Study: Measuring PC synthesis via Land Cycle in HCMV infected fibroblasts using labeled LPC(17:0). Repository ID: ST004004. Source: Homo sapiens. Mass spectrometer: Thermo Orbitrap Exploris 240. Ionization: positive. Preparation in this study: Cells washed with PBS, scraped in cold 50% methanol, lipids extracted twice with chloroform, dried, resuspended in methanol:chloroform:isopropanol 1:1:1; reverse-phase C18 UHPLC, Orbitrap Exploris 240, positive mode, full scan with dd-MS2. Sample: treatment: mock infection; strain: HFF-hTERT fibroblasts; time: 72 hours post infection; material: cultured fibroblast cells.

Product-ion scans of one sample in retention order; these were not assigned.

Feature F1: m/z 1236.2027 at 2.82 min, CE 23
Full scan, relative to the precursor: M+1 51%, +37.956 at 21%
mz[154.1672]=50,
mz[228.9590]=93,
mz[228.9726]=97,
mz[325.3424]=49,
mz[352.0157]=46,
mz[485.2345]=56,
mz[565.8858]=53,
mz[599.1148]=801,
mz[600.1179]=331,
mz[601.1245]=110,
mz[636.0151]=51,
mz[661.0861]=1000,
mz[787.2877]=45,
mz[860.6985]=47,
mz[1139.8468]=51

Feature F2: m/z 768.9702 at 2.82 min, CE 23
mz[192.8451]=34,
mz[193.0495]=1000,
mz[385.0917]=125,
mz[599.1154]=142,
mz[601.1214]=16

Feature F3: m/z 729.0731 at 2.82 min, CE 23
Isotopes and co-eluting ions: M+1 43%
mz[105.9776]=48,
mz[201.0717]=41,
mz[202.0892]=87,
mz[407.2081]=43,
mz[532.2910]=38,
mz[599.1149]=1000,
mz[607.4797]=41,
mz[674.9974]=47

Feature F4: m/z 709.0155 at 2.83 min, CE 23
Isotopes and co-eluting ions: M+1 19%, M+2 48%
mz[88.0414]=16,
mz[202.0892]=30,
mz[228.9660]=41,
mz[229.0490]=18,
mz[257.2936]=13,
mz[333.2956]=15,
mz[599.1154]=1000,
mz[600.1187]=26,
mz[651.0567]=117,
mz[709.0148]=273

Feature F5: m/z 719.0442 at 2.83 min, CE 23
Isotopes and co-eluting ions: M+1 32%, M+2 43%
mz[92.9022]=12,
mz[131.0972]=13,
mz[142.9385]=170,
mz[228.9600]=33,
mz[272.1972]=14,
mz[556.7132]=13,
mz[599.1153]=1000,
mz[600.1219]=21,
mz[661.0881]=14,
mz[684.6031]=13,
mz[719.0497]=26

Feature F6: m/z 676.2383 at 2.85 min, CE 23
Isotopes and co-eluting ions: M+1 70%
mz[117.0909]=1000,
mz[119.9458]=510,
mz[125.1221]=562,
mz[175.1327]=523,
mz[275.7914]=495

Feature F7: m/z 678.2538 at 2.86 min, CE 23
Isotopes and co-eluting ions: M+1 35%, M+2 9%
mz[102.1281]=606,
mz[183.8975]=442,
mz[203.0853]=605,
mz[228.9650]=1000,
mz[442.6918]=503,
mz[478.5488]=510,
mz[559.9695]=596,
mz[633.0511]=460

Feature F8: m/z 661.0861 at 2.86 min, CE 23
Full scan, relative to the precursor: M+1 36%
mz[82.9450]=21,
mz[136.9093]=5,
mz[193.0490]=6,
mz[352.0424]=6,
mz[589.0647]=6,
mz[633.0904]=17,
mz[661.0858]=1000

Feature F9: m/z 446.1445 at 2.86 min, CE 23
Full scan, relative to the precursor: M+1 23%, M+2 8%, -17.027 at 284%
mz[85.9179]=864,
mz[290.1309]=793,
mz[294.0301]=751,
mz[345.3437]=798,
mz[348.3466]=1000,
mz[377.9280]=888,
mz[380.2009]=869,
mz[386.9517]=752,
mz[428.1516]=902

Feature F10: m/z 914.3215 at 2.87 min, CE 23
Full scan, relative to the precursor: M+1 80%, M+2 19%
mz[102.1278]=1000,
mz[187.9409]=27,
mz[193.0257]=30,
mz[228.9649]=73,
mz[321.8098]=29,
mz[507.5993]=33,
mz[599.1162]=111

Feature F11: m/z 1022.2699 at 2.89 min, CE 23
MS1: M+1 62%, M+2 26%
mz[193.0495]=74,
mz[194.0533]=21,
mz[202.0893]=20,
mz[385.0919]=40,
mz[386.0964]=42,
mz[387.0968]=17,
mz[429.1189]=42,
mz[430.1211]=26,
mz[431.1231]=21,
mz[599.1146]=54,
mz[600.1179]=14,
mz[963.2197]=21,
mz[1006.2518]=32,
mz[1007.2493]=1000,
mz[1008.2536]=35

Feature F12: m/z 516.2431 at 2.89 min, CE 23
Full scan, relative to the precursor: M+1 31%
mz[61.8885]=7,
mz[303.7154]=8,
mz[371.9164]=8,
mz[425.7829]=7,
mz[463.8854]=8,
mz[516.2427]=1000

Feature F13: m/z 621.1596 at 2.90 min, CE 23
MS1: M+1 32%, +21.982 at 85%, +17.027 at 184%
mz[149.0231]=24,
mz[193.0495]=75,
mz[237.0756]=20,
mz[577.1336]=128,
mz[621.1591]=1000

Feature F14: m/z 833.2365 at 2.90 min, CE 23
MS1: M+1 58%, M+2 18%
mz[125.0798]=20,
mz[193.0494]=62,
mz[194.0537]=42,
mz[198.8625]=25,
mz[228.9599]=21,
mz[228.9725]=23,
mz[256.8211]=29,
mz[256.8995]=27,
mz[285.0697]=22,
mz[355.0691]=103,
mz[356.0713]=87,
mz[390.1734]=21,
mz[409.1283]=21,
mz[415.0343]=19,
mz[416.0377]=30,
mz[418.9928]=21,
mz[429.0916]=21,
mz[524.3814]=20,
mz[599.1143]=77,
mz[815.2096]=64,
mz[816.2101]=1000,
mz[827.6154]=18,
mz[833.2387]=24

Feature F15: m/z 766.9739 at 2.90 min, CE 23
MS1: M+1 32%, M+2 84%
mz[89.0276]=20,
mz[190.8481]=253,
mz[267.9694]=23,
mz[291.8317]=26,
mz[385.7806]=27,
mz[535.0067]=24,
mz[599.1152]=1000

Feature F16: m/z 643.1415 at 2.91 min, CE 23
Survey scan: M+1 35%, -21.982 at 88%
mz[177.1086]=5,
mz[191.1068]=7,
mz[228.9684]=24,
mz[506.2659]=6,
mz[643.1409]=1000

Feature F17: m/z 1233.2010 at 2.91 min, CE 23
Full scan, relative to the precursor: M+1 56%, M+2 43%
mz[159.0667]=49,
mz[177.8724]=48,
mz[228.9684]=111,
mz[237.0760]=101,
mz[313.9991]=56,
mz[466.7580]=57,
mz[599.1150]=1000,
mz[600.1198]=199,
mz[656.4644]=55,
mz[657.0732]=77,
mz[791.1610]=60,
mz[813.1981]=59,
mz[972.6974]=56

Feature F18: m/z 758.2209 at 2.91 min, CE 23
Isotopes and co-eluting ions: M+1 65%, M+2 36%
mz[83.9828]=56,
mz[97.9406]=55,
mz[149.0450]=177,
mz[167.0562]=104,
mz[180.8936]=55,
mz[217.0220]=57,
mz[221.0849]=177,
mz[225.0435]=103,
mz[239.0950]=223,
mz[281.0512]=557,
mz[295.1042]=73,
mz[299.0615]=1000,
mz[311.8381]=54,
mz[341.0183]=167,
mz[355.0700]=593,
mz[359.0284]=357,
mz[394.2834]=52,
mz[412.7046]=57,
mz[415.0356]=538,
mz[429.0886]=811,
mz[489.0542]=57,
mz[503.1073]=668,
mz[758.2161]=125

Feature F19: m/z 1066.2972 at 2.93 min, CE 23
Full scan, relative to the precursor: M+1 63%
mz[193.0500]=57,
mz[237.0764]=20,
mz[385.0929]=50,
mz[390.0036]=16,
mz[429.1187]=59,
mz[473.1461]=19,
mz[492.5441]=16,
mz[599.1162]=140,
mz[600.1192]=54,
mz[605.6140]=15,
mz[640.5190]=17,
mz[648.5516]=14,
mz[688.8361]=17,
mz[699.2583]=15,
mz[710.6923]=17,
mz[1005.2429]=60,
mz[1049.2695]=1000,
mz[1050.2705]=37

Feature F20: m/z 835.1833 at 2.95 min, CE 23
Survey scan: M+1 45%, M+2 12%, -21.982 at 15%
mz[599.1163]=5,
mz[835.1828]=1000

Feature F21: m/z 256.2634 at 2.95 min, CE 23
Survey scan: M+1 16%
mz[256.2632]=1000

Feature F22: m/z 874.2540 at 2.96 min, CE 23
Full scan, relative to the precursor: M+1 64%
mz[193.0498]=133,
mz[202.0894]=48,
mz[219.2155]=28,
mz[242.7316]=28,
mz[281.1022]=49,
mz[385.0905]=55,
mz[415.4618]=30,
mz[421.4896]=28,
mz[599.1152]=53,
mz[769.1775]=44,
mz[813.2014]=106,
mz[857.2272]=1000,
mz[858.2321]=43

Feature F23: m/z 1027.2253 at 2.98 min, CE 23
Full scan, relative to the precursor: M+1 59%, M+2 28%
mz[121.8843]=8,
mz[174.1014]=6,
mz[206.7592]=6,
mz[228.9673]=10,
mz[237.8177]=6,
mz[243.8692]=6,
mz[439.0767]=6,
mz[459.1527]=7,
mz[583.2388]=7,
mz[599.1155]=24,
mz[855.4323]=7,
mz[1014.1010]=6,
mz[1027.2253]=1000

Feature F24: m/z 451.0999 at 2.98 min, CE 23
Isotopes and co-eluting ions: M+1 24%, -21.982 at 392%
mz[96.0026]=20,
mz[99.9221]=18,
mz[199.0754]=42,
mz[217.7789]=18,
mz[228.9599]=21,
mz[228.9719]=26,
mz[451.0996]=1000

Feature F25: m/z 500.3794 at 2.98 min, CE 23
mz[84.9548]=345,
mz[117.0915]=323,
mz[228.9668]=1000,
mz[312.9481]=345,
mz[348.1153]=332

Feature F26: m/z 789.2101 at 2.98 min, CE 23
mz[113.8681]=46,
mz[175.8030]=34,
mz[193.0492]=159,
mz[194.0534]=97,
mz[228.9578]=32,
mz[228.9705]=95,
mz[599.1128]=98,
mz[671.9772]=45,
mz[694.4512]=44,
mz[771.1797]=65,
mz[772.1841]=1000

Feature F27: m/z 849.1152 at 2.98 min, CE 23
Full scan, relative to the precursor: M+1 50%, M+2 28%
mz[117.0911]=35,
mz[122.8685]=26,
mz[175.1328]=39,
mz[202.0893]=51,
mz[267.9242]=26,
mz[372.0513]=26,
mz[462.2597]=25,
mz[493.1422]=25,
mz[499.7897]=26,
mz[599.1125]=122,
mz[600.1224]=28,
mz[791.1569]=1000,
mz[792.1655]=38

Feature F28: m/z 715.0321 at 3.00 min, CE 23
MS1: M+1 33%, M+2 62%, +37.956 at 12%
mz[79.0493]=221,
mz[203.0710]=240,
mz[228.9659]=1000,
mz[293.8342]=249,
mz[308.7893]=233,
mz[375.4344]=223,
mz[376.7841]=295,
mz[407.4951]=230,
mz[528.5677]=280

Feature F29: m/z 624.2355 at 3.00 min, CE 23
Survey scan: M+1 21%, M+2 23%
mz[149.0584]=724,
mz[201.8656]=868,
mz[235.7285]=786,
mz[295.1031]=1000,
mz[298.0544]=738,
mz[304.7204]=835,
mz[358.1215]=752,
mz[374.0191]=758,
mz[418.3525]=788,
mz[467.4265]=916,
mz[492.6796]=890,
mz[607.6484]=760

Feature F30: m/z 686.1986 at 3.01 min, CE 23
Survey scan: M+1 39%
mz[73.0467]=82,
mz[93.0292]=78,
mz[167.1053]=79,
mz[205.9347]=73,
mz[225.0425]=79,
mz[239.0951]=129,
mz[241.0922]=103,
mz[341.0170]=89,
mz[342.3261]=94,
mz[355.0700]=317,
mz[356.0709]=168,
mz[357.0679]=373,
mz[359.0287]=146,
mz[361.0255]=213,
mz[429.0887]=424,
mz[430.0890]=388,
mz[431.0865]=1000,
mz[457.7125]=93,
mz[528.5717]=77,
mz[601.1218]=104,
mz[686.1970]=276

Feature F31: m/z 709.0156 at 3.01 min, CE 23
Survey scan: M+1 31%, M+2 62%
mz[87.1148]=27,
mz[89.0599]=56,
mz[133.0859]=29,
mz[204.1202]=32,
mz[410.8471]=34,
mz[423.8531]=29,
mz[599.1155]=1000,
mz[651.0592]=118,
mz[709.0155]=212

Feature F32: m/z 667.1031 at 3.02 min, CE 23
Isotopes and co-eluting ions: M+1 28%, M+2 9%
mz[90.9766]=266,
mz[98.8955]=287,
mz[103.1308]=262,
mz[119.1215]=263,
mz[130.1188]=252,
mz[147.9102]=223,
mz[148.9219]=229,
mz[202.0894]=432,
mz[228.7514]=244,
mz[445.7487]=273,
mz[468.9501]=243,
mz[513.4810]=217,
mz[599.1156]=1000

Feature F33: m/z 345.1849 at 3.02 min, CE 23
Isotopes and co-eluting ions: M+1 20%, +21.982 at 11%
mz[80.9482]=464,
mz[166.1413]=451,
mz[188.8026]=418,
mz[228.9600]=1000,
mz[228.9745]=804,
mz[333.0667]=366

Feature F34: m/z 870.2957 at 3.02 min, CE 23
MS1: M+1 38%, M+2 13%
mz[102.1277]=1000,
mz[148.8069]=80,
mz[198.0350]=56,
mz[202.0894]=122,
mz[228.9632]=97,
mz[446.2883]=67,
mz[599.1163]=83,
mz[600.1233]=77,
mz[708.5387]=83,
mz[756.8288]=73,
mz[765.1675]=59,
mz[852.6884]=61

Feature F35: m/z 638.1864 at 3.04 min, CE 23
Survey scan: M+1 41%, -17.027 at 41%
mz[228.9671]=369,
mz[229.0601]=129,
mz[353.1010]=151,
mz[621.1565]=1000

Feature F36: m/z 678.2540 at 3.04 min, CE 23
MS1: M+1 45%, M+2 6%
mz[82.0288]=327,
mz[109.8489]=329,
mz[135.9301]=303,
mz[160.0910]=290,
mz[228.9639]=1000,
mz[462.4574]=355

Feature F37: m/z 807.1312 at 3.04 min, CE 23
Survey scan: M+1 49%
mz[98.0929]=124,
mz[141.8479]=144,
mz[202.0893]=264,
mz[228.9574]=153,
mz[228.9698]=347,
mz[392.0086]=134,
mz[476.9363]=164,
mz[477.5290]=142,
mz[507.8277]=131,
mz[533.8946]=139,
mz[807.1262]=1000

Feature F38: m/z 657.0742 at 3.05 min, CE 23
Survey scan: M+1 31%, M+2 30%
mz[80.9478]=1000,
mz[228.9687]=22,
mz[304.1843]=12,
mz[362.9165]=10,
mz[599.1151]=178

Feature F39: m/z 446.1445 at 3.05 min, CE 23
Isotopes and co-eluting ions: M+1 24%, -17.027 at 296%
mz[80.0402]=659,
mz[114.1413]=670,
mz[139.1594]=605,
mz[158.8636]=608,
mz[228.9609]=1000,
mz[228.9732]=791

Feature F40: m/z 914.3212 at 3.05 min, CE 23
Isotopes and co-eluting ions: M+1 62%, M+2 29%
mz[102.1276]=1000,
mz[216.0796]=46,
mz[228.9699]=90,
mz[599.1173]=136,
mz[691.7966]=58,
mz[792.1645]=50

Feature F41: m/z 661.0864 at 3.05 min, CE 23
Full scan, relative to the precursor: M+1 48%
mz[82.9449]=40,
mz[98.0287]=11,
mz[107.0251]=13,
mz[132.1542]=12,
mz[211.2075]=13,
mz[276.8185]=13,
mz[288.7737]=14,
mz[398.6529]=13,
mz[456.8570]=13,
mz[606.0422]=14,
mz[661.0856]=1000

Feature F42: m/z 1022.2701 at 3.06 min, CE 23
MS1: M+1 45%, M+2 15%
mz[193.0495]=88,
mz[237.0759]=22,
mz[385.0916]=93,
mz[429.1177]=96,
mz[577.1331]=17,
mz[961.2160]=26,
mz[1005.2432]=1000,
mz[1006.2471]=61

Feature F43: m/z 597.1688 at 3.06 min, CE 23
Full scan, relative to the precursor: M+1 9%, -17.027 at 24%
mz[115.0008]=181,
mz[202.0893]=357,
mz[228.9660]=584,
mz[572.3672]=189,
mz[580.1414]=1000,
mz[592.7483]=188

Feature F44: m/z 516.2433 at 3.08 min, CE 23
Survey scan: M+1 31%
mz[57.9143]=7,
mz[60.0177]=7,
mz[98.1219]=7,
mz[105.9746]=6,
mz[128.9786]=7,
mz[137.8848]=8,
mz[172.9538]=7,
mz[220.9207]=7,
mz[431.9286]=8,
mz[516.2426]=1000

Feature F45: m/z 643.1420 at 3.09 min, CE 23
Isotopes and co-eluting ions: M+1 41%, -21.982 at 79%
mz[194.8643]=10,
mz[228.9684]=12,
mz[529.9849]=11,
mz[643.1406]=1000

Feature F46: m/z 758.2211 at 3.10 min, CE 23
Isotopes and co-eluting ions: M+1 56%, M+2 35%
mz[80.9479]=81,
mz[81.0942]=70,
mz[120.1233]=58,
mz[121.9151]=63,
mz[149.0450]=170,
mz[202.0778]=370,
mz[221.0851]=250,
mz[225.0437]=126,
mz[228.9575]=93,
mz[228.9704]=146,
mz[239.0954]=199,
mz[281.0511]=585,
mz[295.1055]=93,
mz[299.0616]=1000,
mz[309.7864]=74,
mz[312.2050]=73,
mz[341.0192]=213,
mz[355.0705]=646,
mz[359.0283]=490,
mz[415.0362]=606,
mz[429.0889]=655,
mz[482.3872]=75,
mz[503.1068]=708,
mz[758.2210]=134

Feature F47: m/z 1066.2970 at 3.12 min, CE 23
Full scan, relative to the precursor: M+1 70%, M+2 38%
mz[150.1932]=21,
mz[180.8571]=20,
mz[193.0501]=81,
mz[202.0777]=152,
mz[203.0813]=24,
mz[228.9680]=54,
mz[237.0767]=28,
mz[329.1815]=20,
mz[347.1789]=23,
mz[385.0905]=57,
mz[429.1183]=54,
mz[473.1443]=51,
mz[599.1154]=110,
mz[600.1166]=34,
mz[791.1580]=74,
mz[792.1667]=27,
mz[941.5386]=25,
mz[1005.2424]=54,
mz[1049.2700]=1000,
mz[1049.4117]=48,
mz[1050.2759]=59

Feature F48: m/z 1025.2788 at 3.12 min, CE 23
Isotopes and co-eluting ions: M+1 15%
mz[193.0498]=56,
mz[194.0527]=28,
mz[202.0778]=149,
mz[207.8189]=26,
mz[385.0916]=62,
mz[386.0966]=57,
mz[429.1170]=42,
mz[430.1222]=29,
mz[431.1250]=33,
mz[436.8870]=22,
mz[599.1165]=94,
mz[600.1167]=56,
mz[791.1594]=100,
mz[792.1638]=35,
mz[810.5367]=26,
mz[998.8452]=26,
mz[1007.2510]=42,
mz[1008.2538]=1000,
mz[1009.2708]=27

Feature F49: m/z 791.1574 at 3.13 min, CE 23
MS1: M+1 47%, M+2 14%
mz[791.1564]=1000

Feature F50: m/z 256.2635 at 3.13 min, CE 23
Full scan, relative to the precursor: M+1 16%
mz[256.2628]=1000

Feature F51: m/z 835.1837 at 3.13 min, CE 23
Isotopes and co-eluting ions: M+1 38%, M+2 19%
mz[202.0776]=17,
mz[228.9618]=10,
mz[355.0698]=6,
mz[356.0688]=5,
mz[357.0670]=8,
mz[599.1155]=10,
mz[835.1814]=1000
